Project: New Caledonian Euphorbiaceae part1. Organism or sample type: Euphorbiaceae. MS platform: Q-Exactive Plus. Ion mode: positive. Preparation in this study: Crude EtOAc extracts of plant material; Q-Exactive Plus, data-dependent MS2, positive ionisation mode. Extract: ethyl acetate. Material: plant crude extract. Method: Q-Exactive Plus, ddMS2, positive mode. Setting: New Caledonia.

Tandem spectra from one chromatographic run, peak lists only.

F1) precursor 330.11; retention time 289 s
m/z = 313.0703,314.0766,285.0759,315.0811,286.0789,175.0157,299.0543,284.0670,300.0617
Abund = 100.0,74.6,22.3,20.9,6.9,4.5,3.8,3.8,3.1

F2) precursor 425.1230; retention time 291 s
m/z = 393.0967,394.1004,363.0864,348.0628,335.0903,322.0824,378.0738,307.0963,350.0773,364.0901
Abund = 100.0,22.8,18.3,12.5,7.5,5.5,4.3,3.9,3.7,3.7

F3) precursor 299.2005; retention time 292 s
m/z = 199.1117,147.0804,213.1274,211.1118,187.1116,173.0962,201.1274,225.1274,281.1898,299.2007
Abund = 100.0,77.4,67.0,60.6,43.8,43.8,43.2,31.6,31.4,27.9

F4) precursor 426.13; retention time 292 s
m/z = 393.0967,394.1002,363.0864,348.0626,364.0906,349.0665,395.1026,335.0917,322.0844,350.0769
Abund = 100.0,68.5,21.7,19.3,12.4,9.8,9.4,8.9,8.6,7.3

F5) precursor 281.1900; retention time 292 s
m/z = 225.1272,281.1898,211.1117,197.0961,199.1115,239.1428,173.0960,95.0859,187.1116,109.1014
Abund = 100.0,91.2,90.1,52.8,46.4,45.1,45.0,43.0,27.9,24.3

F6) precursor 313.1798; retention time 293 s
m/z = 313.1794,271.1688,201.0909,255.1376,270.1611,187.0750,213.0911,215.1066,225.0910,185.0959
Abund = 100.0,24.1,23.9,22.0,19.1,9.2,8.9,8.5,8.3,6.7

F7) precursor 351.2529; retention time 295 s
m/z = 259.2059,133.1011,147.1167,119.0856,93.0702,135.1168,107.0858,121.1012,161.1322,81.0703
Abund = 100.0,93.6,81.7,79.3,78.6,61.2,58.9,58.3,54.3,49.2

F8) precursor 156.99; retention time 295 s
m/z = 115.9642,74.9380,125.0025,106.9921,133.9746,92.9484,97.0079,78.9974
Abund = 100.0,32.5,28.1,22.6,19.2,10.6,9.9,4.6

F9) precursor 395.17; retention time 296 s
m/z = 98.0966,311.1169,182.1539,351.1234,365.0963,333.0765,364.0908,96.0811
Abund = 100.0,44.0,17.6,4.2,3.8,3.2,3.1,3.0

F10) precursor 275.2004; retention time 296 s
m/z = 275.2007,133.1010,105.0699,119.0856,147.1166,81.0703,145.1007,95.0859,107.0857,91.0546
Abund = 100.0,95.7,85.4,76.9,70.0,49.7,42.4,41.3,41.1,39.5

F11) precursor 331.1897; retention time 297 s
m/z = 331.1891,247.0963,313.1792,271.1328,95.0858,257.1167,285.1842,219.0995,243.1369,231.1015
Abund = 100.0,51.9,51.0,36.2,33.3,25.3,25.0,22.6,18.9,18.0

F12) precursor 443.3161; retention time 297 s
m/z = 193.1223,165.1273,133.1012,109.1014,121.1012,425.3053,147.1168,95.0859,231.1736,145.1010
Abund = 100.0,68.4,62.5,29.0,26.0,25.7,25.0,21.6,20.1,19.8

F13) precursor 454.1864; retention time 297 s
m/z = 363.0861,333.0753,364.0895,305.0824,334.0783,277.0855,81.0703,121.1010,95.0857
Abund = 100.0,28.4,14.0,4.9,3.9,3.7,3.4,3.1,3.0

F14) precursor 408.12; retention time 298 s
m/z = 363.0862,333.0759,335.1278,277.0859,305.0808,349.1070,335.0909,321.1113,305.1168,336.0982
Abund = 100.0,56.2,42.4,41.3,33.9,13.8,10.3,9.4,9.2,7.5

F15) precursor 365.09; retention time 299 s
m/z = 278.0893,334.0791,306.0841,335.0819,277.0860,279.0921,365.0925,307.0869,305.0794,250.0943
Abund = 100.0,76.9,54.1,23.6,21.5,19.3,13.6,12.8,10.0,6.7

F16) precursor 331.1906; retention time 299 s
m/z = 313.1794,247.0964,271.1327,277.0857,95.0858,219.1013,314.1831,257.1171,285.1841,231.1014
Abund = 100.0,96.6,71.5,69.6,64.3,51.3,51.1,50.7,41.0,39.0

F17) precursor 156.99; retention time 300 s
m/z = 115.9642,125.0025,74.9380,106.9922,133.9745,92.9484,97.0079,78.9974
Abund = 100.0,28.7,28.6,19.9,18.3,9.8,8.2,4.0

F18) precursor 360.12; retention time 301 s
m/z = 360.1156,298.0833,313.0702,329.0652,299.0868,343.0813,314.0740,344.0858,330.0681,326.0761
Abund = 100.0,82.2,58.2,53.5,32.8,29.8,22.6,22.0,19.0,14.1

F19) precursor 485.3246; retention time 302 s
m/z = 485.3255,81.0702,95.0859,107.0862,114.0912,109.1010,187.1480,161.1331,121.1008,284.8207
Abund = 100.0,3.9,3.7,3.5,3.5,3.0,3.0,3.0,2.5,2.4

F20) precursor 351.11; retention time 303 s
m/z = 292.1047,320.0995,293.1075,351.1131,291.1010,321.1024,319.0933,335.0862,289.0832,306.0843
Abund = 100.0,52.4,20.5,15.5,14.8,12.2,11.2,8.3,7.9,7.4

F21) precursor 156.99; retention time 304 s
m/z = 115.9642,74.9381,125.0026,133.9746,106.9922,92.9485,97.0079,78.9976
Abund = 100.0,30.0,25.1,18.4,18.0,10.1,7.3,4.0

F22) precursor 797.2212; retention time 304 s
m/z = 417.0943,403.1147,418.0951
Abund = 100.0,14.0,12.1

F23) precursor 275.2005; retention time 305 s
m/z = 275.2003,133.1011,119.0856,105.0701,147.1168,81.0703,95.0858,107.0858,91.0545,93.0702
Abund = 100.0,75.6,70.8,67.1,64.3,44.2,40.7,37.6,35.3,34.9

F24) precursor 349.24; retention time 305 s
m/z = 291.1013,319.0962,292.1049,334.0834,318.0885,320.0999,288.0780,305.0807,333.0767,316.0721
Abund = 100.0,48.2,10.9,7.9,7.0,6.3,5.6,5.5,3.8,3.3

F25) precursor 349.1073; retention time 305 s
m/z = 291.1012,319.0959,349.1064,292.1047,318.0889,334.0829,305.0804,320.0996,288.0780,64.0702
Abund = 100.0,50.4,50.4,8.9,8.4,7.7,6.4,5.8,5.5,5.2

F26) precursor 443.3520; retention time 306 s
m/z = 203.1793,121.1013,95.0859,135.1168,107.0858,163.1479,149.1324,109.1014,161.1323,133.1011
Abund = 100.0,83.1,77.3,67.8,67.2,52.3,49.5,49.2,42.9,41.8

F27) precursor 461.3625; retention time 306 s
m/z = 121.1013,95.0859,203.1794,109.1014,107.0858,163.1481,135.1168,149.1325,133.1015,147.1167
Abund = 100.0,87.7,76.4,68.6,62.7,50.2,45.3,42.4,38.8,38.4

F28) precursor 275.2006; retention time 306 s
m/z = 275.2004,147.1167,133.1012,105.0702,81.0704,93.0702,119.0857,107.0858,95.0859,131.0856
Abund = 100.0,66.7,66.4,63.0,57.6,57.2,47.5,46.4,45.3,42.6

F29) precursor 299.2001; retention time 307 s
m/z = 229.1221,83.0859,55.0549,187.0752,257.1531,243.1376,230.1254,299.1993,201.0909
Abund = 100.0,39.5,28.3,19.8,12.5,10.5,8.5,5.5,4.4

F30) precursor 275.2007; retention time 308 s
m/z = 275.2006,147.1168,105.0702,133.1012,93.0703,81.0704,107.0858,131.0855,119.0857,95.0860
Abund = 100.0,59.7,52.2,47.7,44.1,43.8,41.6,39.1,37.5,36.0

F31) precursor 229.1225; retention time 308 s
m/z = 229.1223,187.0754,159.0804,109.1014,188.0792,201.1276,67.0548,131.0855
Abund = 100.0,46.6,3.5,2.7,2.6,1.9,1.7,1.6

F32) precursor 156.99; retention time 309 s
m/z = 115.9642,74.9381,125.0026,133.9746,106.9922,92.9485,97.0079,78.9975
Abund = 100.0,32.0,24.9,19.9,18.3,8.8,7.3,3.2

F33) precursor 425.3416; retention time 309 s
m/z = 95.0859,121.1014,163.1481,149.1325,107.0857,135.1168,109.1014,63.9360,81.0704,161.1324
Abund = 100.0,99.6,81.7,76.1,71.6,67.9,53.0,52.5,50.9,47.7

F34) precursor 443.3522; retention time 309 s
m/z = 121.1013,95.0859,135.1167,107.0858,163.1480,203.1792,109.1015,149.1324,161.1324,133.1012
Abund = 100.0,80.0,78.8,68.0,64.5,57.9,56.4,53.8,50.0,43.3

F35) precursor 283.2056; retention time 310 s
m/z = 283.2052,199.1114,213.1270,187.1115,227.1426,201.1271,69.0704,161.0959,185.0959,173.0958
Abund = 100.0,59.0,37.0,24.5,22.2,20.1,19.8,19.1,18.9,16.2

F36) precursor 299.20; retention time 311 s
m/z = 229.1221,83.0860,267.1739,213.1274,197.0959,55.0549,299.1997,195.0651,131.0490,187.0751
Abund = 100.0,46.8,37.1,35.8,33.1,32.3,32.3,30.9,27.3,23.4

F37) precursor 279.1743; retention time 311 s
m/z = 209.0960,223.1116,279.1742,237.1272,171.0803,95.0859,185.0959,195.0804,109.1014,197.0960
Abund = 100.0,65.3,42.8,37.8,37.7,35.8,33.0,29.3,26.0,23.7

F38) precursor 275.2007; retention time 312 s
m/z = 275.2007,133.1013,147.1168,105.0702,119.0858,93.0704,81.0704,95.0860,107.0857,145.1012
Abund = 100.0,61.4,60.5,56.2,52.0,37.3,37.1,36.2,33.5,31.2

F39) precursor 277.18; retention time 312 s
m/z = 137.0596,81.0703,93.0702,135.1169,121.1012,107.0858,111.0442,95.0858,79.0547,67.0548
Abund = 100.0,18.2,15.6,14.9,14.2,12.9,12.5,10.2,7.7,7.6

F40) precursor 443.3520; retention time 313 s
m/z = 191.1792,95.0858,121.1013,189.1637,135.1168,107.0858,81.0703,133.1012,175.1479,123.1168
Abund = 100.0,81.2,74.9,67.3,66.6,65.3,53.9,52.4,48.4,48.3

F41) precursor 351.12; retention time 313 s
m/z = 308.1041,323.1275,261.0909,293.1161,292.1089,265.1219,262.0976,278.0936,233.0959,309.1078
Abund = 100.0,84.4,52.4,50.8,35.4,34.7,19.1,15.8,13.2,11.2

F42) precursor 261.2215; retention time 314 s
m/z = 93.0704,121.1014,107.0859,135.1169,81.0704,261.2213,149.1326,243.2108,95.0860,163.1481
Abund = 100.0,97.2,81.3,78.1,75.0,70.9,69.1,62.1,60.4,53.3

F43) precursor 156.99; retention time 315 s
m/z = 115.9642,74.9380,125.0025,133.9746,106.9921,92.9484,97.0079,78.9974
Abund = 100.0,30.1,20.1,18.7,17.1,9.5,6.8,3.0

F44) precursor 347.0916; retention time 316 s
m/z = 347.0913,303.0648,304.0721,332.0677,331.0599,286.0622,64.0734,305.0753,246.0677,276.0788
Abund = 100.0,13.7,9.2,5.6,1.1,1.1,1.0,0.9,0.9,0.8

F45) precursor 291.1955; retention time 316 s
m/z = 57.0342,91.0546,67.0548,81.0703,117.0699,105.0702,119.0856,131.0853,109.0649,93.0702
Abund = 100.0,52.7,50.0,42.5,41.0,40.4,39.3,38.2,38.1,36.6

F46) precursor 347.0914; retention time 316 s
m/z = 347.0910,303.0646,304.0708,332.0670,305.0754,333.0707,331.0591,246.0673,275.0688,286.0620
Abund = 100.0,19.0,15.2,6.4,3.8,2.3,1.6,1.4,1.3,1.3

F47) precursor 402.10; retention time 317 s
m/z = 243.1358,217.1192,95.0858,402.1041,81.0703,369.2407,133.1012,280.9836,253.8546,370.2452
Abund = 100.0,91.1,73.2,64.7,56.8,54.1,50.0,49.5,48.1,47.0

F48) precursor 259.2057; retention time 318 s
m/z = 159.1168,173.1325,185.1324,133.1013,117.0702,131.0855,171.1169,105.0702,145.1012,199.1478
Abund = 100.0,72.7,43.2,42.5,36.3,33.0,29.7,27.8,27.4,27.0

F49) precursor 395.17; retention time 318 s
m/z = 98.0968,311.1172,182.1542,63.9069,257.0444,57.0706,99.1000,312.1197
Abund = 100.0,58.7,17.7,11.0,3.6,3.4,3.3,3.1

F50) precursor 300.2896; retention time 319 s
m/z = 300.2895,104.0709,58.0658,57.0706,71.0860,85.1015,282.2787,69.0702,95.0857
Abund = 100.0,54.7,33.5,16.7,10.4,6.8,5.8,2.6,2.5

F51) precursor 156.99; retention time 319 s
m/z = 115.9642,74.9380,125.0026,133.9746,106.9922,92.9484,97.0080
Abund = 100.0,31.7,21.8,19.3,16.4,9.8,6.6

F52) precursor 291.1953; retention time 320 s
m/z = 135.0804,57.0342,109.0650,81.0703,131.0856,145.1011,91.0545,119.0858,93.0703,105.0701
Abund = 100.0,69.0,62.8,59.2,46.7,45.4,45.1,37.0,35.8,35.4

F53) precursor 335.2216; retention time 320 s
m/z = 275.2003,229.1947,95.0859,257.1895,219.1381,299.2000,187.1476,83.0860,173.1323,233.1531
Abund = 100.0,21.6,20.7,18.7,17.8,14.6,13.5,11.5,11.1,9.1

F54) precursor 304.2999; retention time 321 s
m/z = 91.0546,304.2997,212.2372,58.0658,81.0703
Abund = 100.0,66.4,57.1,34.4,3.8

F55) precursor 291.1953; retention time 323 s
m/z = 119.0857,147.0803,91.0546,81.0704,249.1848,131.0855,97.1015,79.0547,55.0550,67.0548
Abund = 100.0,81.8,80.0,76.3,62.9,61.3,55.3,55.1,51.8,50.8

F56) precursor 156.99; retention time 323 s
m/z = 115.9642,74.9381,133.9746,125.0026,106.9922,92.9485,97.0079
Abund = 100.0,30.4,19.8,17.7,13.8,9.6,5.3

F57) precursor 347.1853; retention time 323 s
m/z = 221.0805,287.1637,205.0857,223.0961,231.1014,69.0705,219.1014,303.0649,259.1691,223.0610
Abund = 100.0,79.0,75.6,62.8,59.7,50.8,47.6,37.3,34.1,31.5

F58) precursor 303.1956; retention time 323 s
m/z = 303.1952,285.1847,229.1220,243.1376,187.0752,217.1219,245.1532,69.0704,203.1065,219.1014
Abund = 100.0,87.2,82.0,72.1,68.7,56.0,51.2,37.1,34.3,32.6

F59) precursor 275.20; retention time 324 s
m/z = 133.1011,275.2002,105.0701,147.1167,119.0856,91.0546,81.0703,145.1010,67.0548,131.0856
Abund = 100.0,77.5,71.1,59.4,53.1,50.2,33.2,29.8,25.0,24.6

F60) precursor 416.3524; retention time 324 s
m/z = 255.2104,69.0704,399.3257,161.1318,125.0963,64.0420,121.1011,285.2579,115.0756,381.3142
Abund = 100.0,23.4,14.0,13.6,12.4,11.6,10.6,9.5,9.3,9.0

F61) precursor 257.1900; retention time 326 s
m/z = 145.1011,257.1895,131.0856,159.1167,185.1323,157.1008,171.1164,239.1796,117.0699,183.1169
Abund = 100.0,59.5,54.2,51.2,43.7,37.2,29.8,27.8,26.6,25.4

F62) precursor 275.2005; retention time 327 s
m/z = 147.1168,275.2005,119.0857,133.1012,105.0702,91.0546,81.0703,95.0859,145.1012,159.1167
Abund = 100.0,99.1,92.7,90.9,85.8,66.4,47.0,36.5,35.8,33.6

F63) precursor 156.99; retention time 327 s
m/z = 115.9642,74.9381,133.9746,125.0026,106.9922,92.9485,97.0079
Abund = 100.0,31.6,19.7,17.7,13.3,9.7,4.9

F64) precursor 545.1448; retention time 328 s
m/z = 459.1073,487.1021,471.1073,445.0916,427.0807,429.0991,470.0994,460.1130,456.0829,441.0993
Abund = 100.0,60.4,43.8,29.2,27.3,23.6,21.1,19.8,19.6,14.2

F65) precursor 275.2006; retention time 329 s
m/z = 133.1011,105.0701,119.0856,147.1167,93.0702,275.2003,81.0703,91.0546,107.0858,95.0859
Abund = 100.0,84.2,82.1,72.2,71.9,71.1,57.2,54.8,54.5,45.8

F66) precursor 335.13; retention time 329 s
m/z = 335.1273,305.1160,303.1010,277.1216,290.0932,304.1072,274.0981,275.2000,289.0853,262.0980
Abund = 100.0,20.8,19.9,14.3,7.7,6.0,5.6,5.0,4.5,4.4

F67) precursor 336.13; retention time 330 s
m/z = 336.1306,305.1158,303.1011,277.1216,304.1063,290.0926,306.1196,274.0978,289.0852,262.0979
Abund = 100.0,57.9,54.7,41.6,28.8,27.3,19.7,19.3,15.1,14.8

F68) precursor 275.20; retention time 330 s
m/z = 275.2008,133.1014,105.0703,119.0859,147.1169,91.0548,81.0705,93.0704,145.1014,95.0860
Abund = 100.0,99.4,92.1,80.6,75.6,44.7,42.2,33.4,33.0,32.2

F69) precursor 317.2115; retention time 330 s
m/z = 275.1644,317.2114,123.1171,276.1679,137.0233,187.0759
Abund = 100.0,26.5,11.2,9.4,4.4,3.6

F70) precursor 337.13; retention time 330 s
m/z = 337.1342,304.1052,306.1200,278.1257,305.1109,291.0969,290.0898,275.1018,307.1230,263.1023
Abund = 100.0,68.3,66.3,48.3,33.9,30.2,21.9,19.8,17.5,16.3

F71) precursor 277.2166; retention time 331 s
m/z = 93.0703,135.1169,107.0859,121.1014,81.0704,95.0860,277.2164,79.0548,109.1015,149.1325
Abund = 100.0,98.4,81.3,70.9,66.4,63.9,59.3,49.4,39.3,38.7

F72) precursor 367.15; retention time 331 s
m/z = 304.1083,335.1268,303.1010,305.1130,334.1192,336.1315,319.0965,302.0936,276.1140,261.0909
Abund = 100.0,63.1,61.4,44.3,31.0,27.2,25.2,19.4,19.1,17.3

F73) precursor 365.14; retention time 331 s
m/z = 365.1386,304.1095,303.1017,335.1278,350.1150,334.1199,319.0967,302.0939,276.1143,261.0910
Abund = 100.0,86.5,57.3,47.4,45.4,28.5,27.4,20.0,19.7,19.0

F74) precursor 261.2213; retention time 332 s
m/z = 121.1015,175.1483,135.1170,95.0861,147.1170,107.0859,203.1796,93.0704,243.2112,173.1324
Abund = 100.0,83.3,80.7,76.7,64.9,58.6,56.8,54.8,50.6,48.5

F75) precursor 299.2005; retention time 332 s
m/z = 213.1273,211.1118,173.0961,187.1117,199.1116,281.1898,225.1275,299.2000,201.1276,185.0959
Abund = 100.0,55.1,49.0,45.8,37.5,24.8,21.8,20.1,19.0,17.7

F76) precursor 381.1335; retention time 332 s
m/z = 349.1070,291.1011,319.0964,263.1062,290.0932,350.1106,322.1196,321.1119,334.0835,306.0877
Abund = 100.0,36.3,13.4,10.9,10.8,10.5,10.0,7.4,7.4,4.7

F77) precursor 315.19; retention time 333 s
m/z = 315.1945,187.1123,107.0860,81.0702,95.0858,69.0704,60.0451,135.0805,145.1012,145.0547
Abund = 100.0,9.5,7.3,6.4,5.7,5.6,5.6,5.4,5.3,5.2

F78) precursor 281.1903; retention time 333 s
m/z = 211.1118,281.1900,225.1273,173.0961,109.1015,95.0859,187.1118,239.1430,197.0961,185.0962
Abund = 100.0,71.1,70.7,47.1,47.0,42.9,40.2,35.7,30.3,23.0

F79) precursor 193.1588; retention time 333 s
m/z = 109.0651,193.1589,135.1169,175.1482,107.0859,119.0859,133.1013,95.0496,95.0860,123.1171
Abund = 100.0,84.9,58.9,58.3,38.5,37.6,31.8,30.0,27.0,26.5

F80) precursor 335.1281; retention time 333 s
m/z = 335.1278,303.1016,305.1165,277.1221,290.0934,274.0990,304.1078,289.0855,320.1038,246.1042
Abund = 100.0,20.1,19.8,14.9,6.6,6.5,6.0,4.8,4.4,3.9

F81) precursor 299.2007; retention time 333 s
m/z = 213.1275,173.0962,211.1117,187.1118,214.1310,199.1119,299.2003,225.1275,281.1904,201.1275
Abund = 100.0,59.0,55.5,50.5,30.3,28.0,25.1,23.0,22.4,19.7

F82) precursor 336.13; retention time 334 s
m/z = 336.1310,305.1162,303.1015,277.1220,304.1067,290.0930,306.1198,274.0980,289.0855,262.0984
Abund = 100.0,60.8,53.3,41.6,30.1,24.5,20.0,19.1,14.4,14.0

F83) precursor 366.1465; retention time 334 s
m/z = 304.1091,335.1273,303.1013,334.1194,319.0965,302.0936,276.1141,261.0904,289.0857,233.0960
Abund = 100.0,64.1,58.9,36.2,27.3,23.4,19.5,19.4,17.3,14.0

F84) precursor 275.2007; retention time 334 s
m/z = 133.1012,275.2004,119.0857,105.0702,147.1168,149.0961,107.0857,93.0703,81.0704,91.0547
Abund = 100.0,92.9,92.0,77.3,66.5,63.8,56.5,48.6,48.4,45.7

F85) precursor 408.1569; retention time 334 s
m/z = 347.0912,333.1117,335.0912,332.1040,348.0960,363.1222,334.0823,334.1179,362.1154,63.9953
Abund = 100.0,50.4,48.6,24.6,12.1,11.1,7.8,6.1,5.3,5.1

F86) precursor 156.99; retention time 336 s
m/z = 115.9641,74.9380,133.9745,125.0024,106.9921,92.9484,97.0078
Abund = 100.0,31.2,19.6,14.2,11.7,10.4,4.4

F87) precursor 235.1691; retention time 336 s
m/z = 235.1689,179.1064,57.0705,180.1090,93.0701,95.0855,121.1010,119.0854,107.0856,123.0439
Abund = 100.0,47.4,33.7,3.8,3.5,2.4,2.4,2.3,2.3,2.0

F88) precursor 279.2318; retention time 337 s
m/z = 111.1171,81.0704,95.0859,69.0705,67.0548,109.1014,107.0859,149.0233,121.1014,123.1169
Abund = 100.0,56.9,53.9,41.1,40.9,30.2,17.9,17.8,14.2,12.3

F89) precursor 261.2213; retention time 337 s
m/z = 109.1014,203.1794,121.1013,107.0858,147.1166,243.2104,95.0859,135.1168,133.1013,187.1479
Abund = 100.0,98.0,88.2,83.9,82.8,80.8,79.4,75.7,66.9,57.2

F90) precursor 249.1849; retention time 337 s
m/z = 193.1223,249.1849,57.0706,137.0596,194.1259,165.0548
Abund = 100.0,54.8,31.7,14.6,8.5,4.2

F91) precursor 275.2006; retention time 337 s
m/z = 275.2004,133.1012,105.0702,119.0857,147.1168,81.0704,93.0703,95.0859,91.0546,107.0858
Abund = 100.0,88.6,80.2,77.3,64.8,53.5,47.8,40.6,37.5,37.3

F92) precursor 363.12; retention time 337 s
m/z = 333.1119,331.1328,347.1276,313.1223,303.1380,295.0954,317.1177,285.1272,277.0854,348.1323
Abund = 100.0,27.7,22.2,22.0,21.5,19.0,17.5,17.4,14.4,12.7

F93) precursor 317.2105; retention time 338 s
m/z = 299.2003,271.2054,275.1638,285.1824,239.1427,257.1537,317.2114,215.1062,123.1168,217.1218
Abund = 100.0,41.7,39.1,34.1,28.9,27.5,24.4,22.4,21.9,21.6

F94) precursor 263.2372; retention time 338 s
m/z = 81.0704,95.0859,67.0549,109.1015,93.0703,133.1014,121.1013,107.0859,69.0706,123.1171
Abund = 100.0,90.8,60.7,53.5,31.8,29.9,28.3,22.9,22.3,22.3

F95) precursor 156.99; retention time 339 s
m/z = 115.9642,74.9380,133.9746,125.0026,106.9922,92.9485,97.0079
Abund = 100.0,30.1,21.5,14.5,11.1,10.1,4.9

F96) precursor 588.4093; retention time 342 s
m/z = 588.4094,560.4141,447.3299,561.4171,474.3436,334.2465,570.3976
Abund = 100.0,14.4,4.3,2.4,2.2,1.2,0.5

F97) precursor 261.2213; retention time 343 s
m/z = 121.1014,93.0703,107.0858,81.0704,95.0859,135.1169,243.2109,261.2213,149.1324,79.0548
Abund = 100.0,94.1,82.6,82.0,75.5,74.7,63.5,62.3,59.9,46.7

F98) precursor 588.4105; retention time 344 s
m/z = 588.4097,560.4146,561.4180,447.3309,448.3346,474.3422,334.2458,361.2576,562.4244,390.2361
Abund = 100.0,17.0,9.8,6.7,2.9,2.3,2.1,1.2,1.1,0.7

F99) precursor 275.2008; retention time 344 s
m/z = 119.0857,105.0701,275.2005,133.1012,91.0546,147.1167,81.0703,107.0858,93.0702,95.0858
Abund = 100.0,84.9,75.2,72.2,48.2,41.7,36.9,30.9,26.9,26.3

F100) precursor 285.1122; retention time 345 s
m/z = 181.0494,285.1118,131.0491,197.1323,233.8996,161.0960,238.8790,116.9720,109.1014,257.1899
Abund = 100.0,95.5,88.4,31.4,12.5,9.5,8.3,7.8,6.0,5.1

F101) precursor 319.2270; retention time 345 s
m/z = 187.1481,189.1639,231.1750,64.0934,189.1272,133.1015,95.0857,163.0754,69.0704,81.0703
Abund = 100.0,42.1,33.1,30.1,22.8,16.4,13.2,11.5,10.3,9.4

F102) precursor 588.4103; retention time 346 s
m/z = 588.4097,560.4143,447.3305,65.9055,561.4162,334.2468,474.3406,552.0085,107.0859,264.2220
Abund = 100.0,13.3,4.7,2.0,1.1,1.1,1.0,0.8,0.7,0.7

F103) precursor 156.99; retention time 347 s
m/z = 115.9642,74.9380,133.9746,125.0025,106.9922,92.9484,97.0079
Abund = 100.0,31.8,20.2,12.6,10.0,9.8,3.8

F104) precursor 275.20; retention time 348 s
m/z = 133.1013,275.2006,105.0701,119.0858,147.1166,95.0859,64.0533,81.0703,91.0547,93.0703
Abund = 100.0,88.5,83.2,82.2,59.2,59.2,57.6,57.5,57.0,51.6

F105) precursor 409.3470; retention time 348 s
m/z = 203.1794,177.1637,95.0859,149.1325,205.1587,107.0858,121.1013,109.1014,163.1481,175.1481
Abund = 100.0,74.3,69.9,61.9,59.1,54.1,54.0,41.7,39.5,35.4

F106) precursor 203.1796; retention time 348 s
m/z = 133.1013,203.1795,147.1168,105.0702,109.1015,95.0859,119.0857,161.1326,107.0859,81.0704
Abund = 100.0,96.6,75.4,54.7,44.7,43.1,38.0,32.8,27.3,22.0

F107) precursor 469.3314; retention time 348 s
m/z = 233.1536,175.1118,215.1434,149.1323,139.0755,469.3365,107.0859,121.1013,95.0860,125.0598
Abund = 100.0,43.1,29.9,25.5,20.4,19.6,15.9,15.9,15.7,15.2

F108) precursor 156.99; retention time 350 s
m/z = 115.9642,74.9381,133.9746,125.0026,92.9484,106.9922,97.0080
Abund = 100.0,30.2,18.8,11.0,9.6,8.4,3.6

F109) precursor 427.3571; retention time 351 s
m/z = 215.1794,163.1481,95.0859,121.1013,135.1169,107.0858,109.1015,161.1323,201.1638,97.0651
Abund = 100.0,77.3,75.0,70.5,69.0,56.1,42.3,42.1,40.3,38.7

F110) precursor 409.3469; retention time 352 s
m/z = 215.1793,95.0859,107.0858,161.1324,149.1324,163.1480,189.1637,121.1013,147.1166,119.0857
Abund = 100.0,94.7,86.5,76.8,76.7,75.3,74.1,69.5,67.5,67.4

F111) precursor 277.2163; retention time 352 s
m/z = 93.0703,235.1692,107.0859,79.0548,121.1014,135.1168,81.0704,95.0860,67.0549,149.1325
Abund = 100.0,62.7,60.4,47.2,43.9,43.4,41.7,34.7,26.8,22.0

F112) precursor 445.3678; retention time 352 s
m/z = 135.1169,121.1014,95.0860,163.1480,107.0859,109.1016,201.1638,149.1326,147.1170,133.1015
Abund = 100.0,98.4,80.5,80.3,65.8,55.7,45.4,43.8,41.3,39.1

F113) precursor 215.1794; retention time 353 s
m/z = 215.1792,159.1167,173.1324,145.1011,172.1244,186.1401,119.0856,121.1012,107.0857,131.0855
Abund = 100.0,22.1,15.6,7.6,7.5,6.1,5.9,4.5,3.6,3.4

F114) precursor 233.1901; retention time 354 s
m/z = 233.1900,215.1794,217.1586,159.1169,173.1325,119.0857,216.1825,145.1012,161.1332,57.0706
Abund = 100.0,47.3,12.7,11.0,8.4,5.8,5.0,4.5,4.3,4.2

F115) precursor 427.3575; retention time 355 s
m/z = 215.1793,163.1482,121.1013,135.1168,95.0859,109.1013,107.0857,201.1635,97.0651,219.1745
Abund = 100.0,82.5,77.3,69.2,68.4,52.1,49.1,40.2,37.5,33.0

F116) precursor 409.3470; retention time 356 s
m/z = 95.0858,107.0857,215.1792,109.1014,121.1012,147.1167,119.0855,161.1323,149.1322,81.0704
Abund = 100.0,87.7,82.3,78.2,72.1,66.6,66.4,65.4,64.8,60.7

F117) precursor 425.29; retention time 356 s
m/z = 95.0859,109.1014,121.1012,135.1168,163.1480,149.1324,107.0857,81.0703,161.1323,123.1168
Abund = 100.0,68.5,68.3,63.1,60.7,59.5,57.6,56.6,48.5,45.0

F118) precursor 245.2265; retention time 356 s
m/z = 149.1325,97.1015,245.2263,121.1013,81.0704,95.0858,107.0858,135.1169,109.1014,123.1169
Abund = 100.0,81.2,80.1,73.7,70.1,65.9,59.6,58.1,55.8,53.8
